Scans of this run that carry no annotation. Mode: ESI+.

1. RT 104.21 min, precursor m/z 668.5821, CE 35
strong (>30%): 523.4985 524.4887 541.1781 383.3324
medium (5-30%): 542.1893 384.3705 649.8619 650.6700 401.2261
weak (<5%): 619.4399 634.7073 402.0502 563.3260 457.4055

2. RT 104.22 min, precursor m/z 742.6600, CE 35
strong (>30%): 601.5183
weak (<5%): 523.5809

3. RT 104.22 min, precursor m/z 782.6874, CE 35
strong (>30%): 611.5040 501.4144 527.5372 623.5095 555.5863 319.3763
medium (5-30%): 639.6332 765.9473 503.1725 723.7531 529.7089 496.1973 330.8625 550.1530

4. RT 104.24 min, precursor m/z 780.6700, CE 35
strong (>30%): 763.2148 467.4039 507.4386
medium (5-30%): 713.2846 591.4225 524.6780 577.6763 493.4736 736.3038 481.3985 547.5452 608.6997 656.6423 479.3695

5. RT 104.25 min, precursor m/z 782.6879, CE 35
strong (>30%): 501.3809 317.3283 527.4482 555.5003 611.4622 623.5478
medium (5-30%): 583.5696 601.6432 319.3413 751.7819 573.6603 727.3302 237.1193 236.1894

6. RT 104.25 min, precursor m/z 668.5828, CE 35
strong (>30%): 524.5406 523.7078 383.4716 541.9164 541.0742
medium (5-30%): 650.7531 384.2441 633.3375 423.5013 581.0184 509.5206 438.5026 552.3758 634.3337

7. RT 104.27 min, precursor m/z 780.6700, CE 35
strong (>30%): 763.4179
medium (5-30%): 713.6196 467.4593 479.3445 453.4521 535.6500 731.4510 577.3395 716.6990 624.1042 591.4133 695.7255 579.7288 439.4527

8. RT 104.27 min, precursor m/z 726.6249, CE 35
strong (>30%): 577.5566 549.6027
medium (5-30%): 453.3403 409.3219 551.6129 708.5314 691.0102 390.3460 578.6686 709.6656
weak (<5%): 425.2410 426.3190 481.1926 593.5889

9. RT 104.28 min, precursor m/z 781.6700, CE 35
strong (>30%): 692.5034 463.3644 549.1486 764.5535 588.5836 544.5947 592.6240 639.2554 607.7819 620.5092 611.2950 527.2883 714.8965 421.3391

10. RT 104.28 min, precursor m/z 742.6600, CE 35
strong (>30%): 601.6035

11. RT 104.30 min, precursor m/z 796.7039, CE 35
strong (>30%): 467.4033 747.5099 491.3686 493.4700
medium (5-30%): 575.5086 746.6612 509.0447 465.4973 523.6299 519.5127 729.5667 547.6758 728.6704 536.5035

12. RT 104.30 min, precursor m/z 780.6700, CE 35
strong (>30%): 763.4559 762.4445 507.4751
medium (5-30%): 591.7596 593.5317 467.4995 605.4702 737.7620 331.3870 639.5756 697.9924 589.3984 575.6450 535.6186

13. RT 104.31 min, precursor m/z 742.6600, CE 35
strong (>30%): 601.6185
weak (<5%): 523.6080

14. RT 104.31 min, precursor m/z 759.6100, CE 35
strong (>30%): 475.4543 643.7180 503.4579 531.3607 587.5679 615.6585 627.4063
medium (5-30%): 477.4991 559.4790 571.4150 461.5234 321.3672 598.4303 476.4941

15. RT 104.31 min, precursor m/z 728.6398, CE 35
strong (>30%): 523.6007 579.6277 578.6160 550.5513 697.3952 661.3724 551.6189 383.4240
medium (5-30%): 437.3064 409.3004 709.3870 454.3863 710.3242 549.5869

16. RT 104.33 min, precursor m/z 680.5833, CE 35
strong (>30%): 575.5242 383.3722 381.4294 407.3838 409.4332
medium (5-30%): 663.4555 547.4742 435.5034
weak (<5%): 662.2517 645.3460

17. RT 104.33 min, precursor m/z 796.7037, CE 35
strong (>30%): 509.7449 491.6722 467.5719 765.6956 265.0695 747.8080 493.7347 577.6233 537.4510 615.8042 507.4595 708.8380 634.5254
medium (5-30%): 746.7319

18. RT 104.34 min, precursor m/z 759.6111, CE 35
strong (>30%): 503.4536 475.3491 643.6010 321.2861 531.3815 587.4717 477.5092 571.6310 615.6734
medium (5-30%): 627.6658 559.7761 293.2563 687.5212 576.1246

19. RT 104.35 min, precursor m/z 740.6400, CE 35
strong (>30%): 599.5812
medium (5-30%): 577.5134 481.5394 697.4490 549.5237 523.5220 709.1563 453.4283 547.4160
weak (<5%): 458.4443 621.6431 466.4135 641.6910 537.7885

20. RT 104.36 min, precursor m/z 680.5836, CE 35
strong (>30%): 575.6337 383.4178 381.3445 407.3918 409.3457
medium (5-30%): 663.3657 547.4007 645.6688

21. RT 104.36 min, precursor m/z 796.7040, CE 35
strong (>30%): 467.4898 747.7076 465.3286
medium (5-30%): 493.4695 491.4284 746.6470 575.8110 603.2479 523.4125 575.1289 547.6204 729.7038 765.6078 728.6602

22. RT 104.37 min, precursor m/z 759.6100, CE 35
strong (>30%): 503.4627 475.4594 643.6799 587.6938 531.5992 571.5878 615.6362 321.2674
medium (5-30%): 559.5434 598.5198 502.7460 741.3946 293.3440 599.6279

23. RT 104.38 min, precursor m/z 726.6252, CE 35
strong (>30%): 577.4966 549.5433
medium (5-30%): 709.2487 551.5433 435.3491 585.3748 691.0453 578.5432 601.3969 409.3725 709.8943 523.8024 426.8149 621.4720

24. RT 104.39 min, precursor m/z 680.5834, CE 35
strong (>30%): 575.6036 383.3102 381.4216 407.4063 409.4716
medium (5-30%): 663.6754 663.0216 547.4335 263.1841
weak (<5%): 645.6910 435.5127

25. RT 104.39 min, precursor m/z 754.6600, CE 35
strong (>30%): 467.4199 622.4864 711.1190 551.6946 736.7662 506.6161 607.3594 437.3912 497.4275 554.7850 481.2502
medium (5-30%): 237.2357 373.0585 443.4623

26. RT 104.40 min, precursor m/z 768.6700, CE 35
strong (>30%): 467.4992 439.4517 435.4041 463.2953 603.5887 549.6296
medium (5-30%): 627.6917 737.1883 605.5524 491.4803 621.3481 437.4913 719.8118 587.9896

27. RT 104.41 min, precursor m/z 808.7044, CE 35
strong (>30%): 628.6653 264.3092 646.2617
medium (5-30%): 790.6193 628.0270 359.3071 630.9212 339.4204 646.9683 505.4716 463.5108 634.3383 637.5973 630.2674

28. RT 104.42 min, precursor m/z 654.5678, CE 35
strong (>30%): 549.6047 355.3225 409.4659 383.3325
medium (5-30%): 381.3654 637.1638 637.7692 548.9854
weak (<5%): 636.1297 353.3165

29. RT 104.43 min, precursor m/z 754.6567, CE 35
strong (>30%): 628.6782 509.2356 344.3432 579.6070 551.7718 397.0879 536.7570 643.2202 666.8784 410.3822 373.4445 654.6929
medium (5-30%): 680.6549 720.7392

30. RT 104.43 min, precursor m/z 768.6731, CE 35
strong (>30%): 439.3115 435.1231 750.4562 719.4691 549.4663 495.4838 490.6962
medium (5-30%): 509.2966 627.6199 463.4114 454.3041 621.3661 622.5863 603.5121

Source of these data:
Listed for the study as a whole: food metagenome, blank sample
MS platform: LTQ-FT (Thermo Fisher Scientific)
This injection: food: Cheeses (processed); organism: food metagenome
Project: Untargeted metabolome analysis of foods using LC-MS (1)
